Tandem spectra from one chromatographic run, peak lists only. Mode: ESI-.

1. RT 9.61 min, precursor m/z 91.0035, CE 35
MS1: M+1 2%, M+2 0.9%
# Peak m/z  Abundance
51.444  912
63.428  948
68.727  869
73.737  1000
77.279  867

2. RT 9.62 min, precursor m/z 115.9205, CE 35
# Peak m/z  Abundance
83.931  22
97.931  28
99.925  1000
115.920  818

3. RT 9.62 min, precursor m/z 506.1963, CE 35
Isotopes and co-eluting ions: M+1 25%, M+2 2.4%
# Peak m/z  Abundance
61.988  25
100.933  1000
115.920  21
130.944  542
309.280  165

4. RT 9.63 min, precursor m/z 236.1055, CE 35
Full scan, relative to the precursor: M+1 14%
# Peak m/z  Abundance
79.957  240
101.941  742
145.931  396
148.053  246
177.092  854
178.099  293
192.115  476
229.086  252
236.105  1000

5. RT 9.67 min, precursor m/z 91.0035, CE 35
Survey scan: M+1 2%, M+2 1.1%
# Peak m/z  Abundance
58.908  786
64.963  914
65.722  890
72.688  1000
73.760  883
78.003  860

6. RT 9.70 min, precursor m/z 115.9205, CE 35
# Peak m/z  Abundance
83.931  23
97.931  31
99.925  1000
115.920  725

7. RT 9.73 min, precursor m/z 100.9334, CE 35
# Peak m/z  Abundance
60.092  128
83.931  545
86.012  140
91.089  185
100.933  1000

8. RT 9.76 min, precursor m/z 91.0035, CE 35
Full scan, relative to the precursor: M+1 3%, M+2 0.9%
# Peak m/z  Abundance
52.079  860
55.010  871
76.040  736
83.070  1000

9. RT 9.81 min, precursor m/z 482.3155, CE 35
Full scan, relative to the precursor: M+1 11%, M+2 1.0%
# Peak m/z  Abundance
59.014  157
78.959  206
140.011  97
196.038  148
197.041  57
198.042  51
255.233  35
277.181  207
278.184  369
283.264  676
284.267  898
285.270  1000
436.253  267
482.316  453

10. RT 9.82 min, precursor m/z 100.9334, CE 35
# Peak m/z  Abundance
58.845  129
59.419  114
65.792  139
70.354  106
71.484  123
77.438  112
83.931  483
87.668  128
90.769  112
100.933  1000

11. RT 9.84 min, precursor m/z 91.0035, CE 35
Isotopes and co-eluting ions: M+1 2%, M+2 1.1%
# Peak m/z  Abundance
67.387  867
70.570  777
73.818  1000
83.096  962
86.549  937

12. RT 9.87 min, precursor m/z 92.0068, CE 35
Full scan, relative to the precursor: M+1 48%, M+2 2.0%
# Peak m/z  Abundance
56.938  860
64.453  927
66.015  1000
88.361  799

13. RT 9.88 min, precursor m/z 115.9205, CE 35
# Peak m/z  Abundance
83.931  36
99.925  1000
115.920  787

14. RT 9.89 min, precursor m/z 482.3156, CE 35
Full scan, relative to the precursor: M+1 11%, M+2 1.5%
# Peak m/z  Abundance
78.959  209
80.963  30
140.011  94
152.996  36
196.038  141
197.041  70
198.042  49
214.048  26
255.233  27
278.184  23
283.264  653
284.267  893
285.270  1000
482.315  499

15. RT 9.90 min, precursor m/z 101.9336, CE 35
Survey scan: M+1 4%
# Peak m/z  Abundance
86.058  596
92.861  698
101.933  1000

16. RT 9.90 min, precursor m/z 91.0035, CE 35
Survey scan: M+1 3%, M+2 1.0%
# Peak m/z  Abundance
52.823  958
53.291  1000
63.706  973

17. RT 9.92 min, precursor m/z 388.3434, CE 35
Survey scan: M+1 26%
# Peak m/z  Abundance
61.988  1000
102.056  934
167.878  773
283.272  777

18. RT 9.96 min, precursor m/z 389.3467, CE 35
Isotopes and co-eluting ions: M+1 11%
# Peak m/z  Abundance
58.991  589
94.981  670
135.000  632
146.971  552
253.216  1000
331.872  583

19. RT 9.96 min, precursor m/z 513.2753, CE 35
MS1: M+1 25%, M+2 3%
# Peak m/z  Abundance
62.964  1000
78.959  970
80.974  600
149.973  59
149.983  59
149.992  61
150.000  45
167.011  59
181.027  47
197.022  104
349.252  98
419.293  226
449.304  269
513.275  881

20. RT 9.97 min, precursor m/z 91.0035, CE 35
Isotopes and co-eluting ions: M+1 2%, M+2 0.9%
# Peak m/z  Abundance
50.180  1000
51.017  791
53.516  955
57.417  904
57.468  876

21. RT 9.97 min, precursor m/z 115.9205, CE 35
# Peak m/z  Abundance
97.931  21
99.925  1000
115.920  772

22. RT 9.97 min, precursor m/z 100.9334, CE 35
# Peak m/z  Abundance
54.914  105
83.931  360
100.933  1000

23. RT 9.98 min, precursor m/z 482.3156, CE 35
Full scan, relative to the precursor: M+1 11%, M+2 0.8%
# Peak m/z  Abundance
78.959  245
80.963  28
140.011  86
141.015  21
152.996  50
196.038  148
197.041  58
198.042  39
214.048  25
255.233  35
283.264  718
284.267  991
285.270  1000
482.316  510

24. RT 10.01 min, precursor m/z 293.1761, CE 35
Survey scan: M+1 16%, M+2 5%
# Peak m/z  Abundance
62.078  31
71.014  48
79.957  147
96.960  1000
148.053  30
167.953  29
192.115  46
193.160  96
220.147  234
221.154  529
233.103  48
236.105  257
249.186  52
293.179  771

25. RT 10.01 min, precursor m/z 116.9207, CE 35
# Peak m/z  Abundance
73.029  52
99.925  1000
100.926  80

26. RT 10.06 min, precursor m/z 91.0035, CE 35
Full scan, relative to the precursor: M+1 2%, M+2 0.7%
# Peak m/z  Abundance
51.901  657
52.079  732
55.996  780
56.996  875
58.997  623
59.895  713
66.093  794
67.088  705
72.061  853
78.893  725
79.880  1000
82.898  690
85.885  669
89.100  842

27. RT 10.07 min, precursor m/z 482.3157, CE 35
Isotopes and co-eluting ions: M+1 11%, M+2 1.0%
# Peak m/z  Abundance
78.959  247
80.963  23
140.012  85
152.996  44
196.038  137
197.041  60
198.042  38
214.048  21
255.233  46
283.264  663
284.267  1000
285.270  975
482.315  451

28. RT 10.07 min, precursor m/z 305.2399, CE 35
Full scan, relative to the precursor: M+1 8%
# Peak m/z  Abundance
69.954  187
79.957  204
81.982  240
283.863  255
305.239  1000

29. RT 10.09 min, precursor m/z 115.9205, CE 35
# Peak m/z  Abundance
83.931  33
97.931  23
99.925  1000
115.920  793

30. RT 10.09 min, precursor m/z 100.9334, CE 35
# Peak m/z  Abundance
51.864  96
60.833  100
64.522  107
66.341  94
75.311  96
83.931  323
100.933  1000

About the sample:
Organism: Homo sapiens
Instrument: Thermo Fusion Tribrid Orbitrap
Run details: treatment: before FMT-AID; material: colon biopsy; clinical group: ulcerative colitis; sample source: Biopsy; chromatography: Reversed phase; ACQUITY UPLC CSH C18 (100 x 1 mm, 1.7 um); factor: Pre-FMT
Dataset: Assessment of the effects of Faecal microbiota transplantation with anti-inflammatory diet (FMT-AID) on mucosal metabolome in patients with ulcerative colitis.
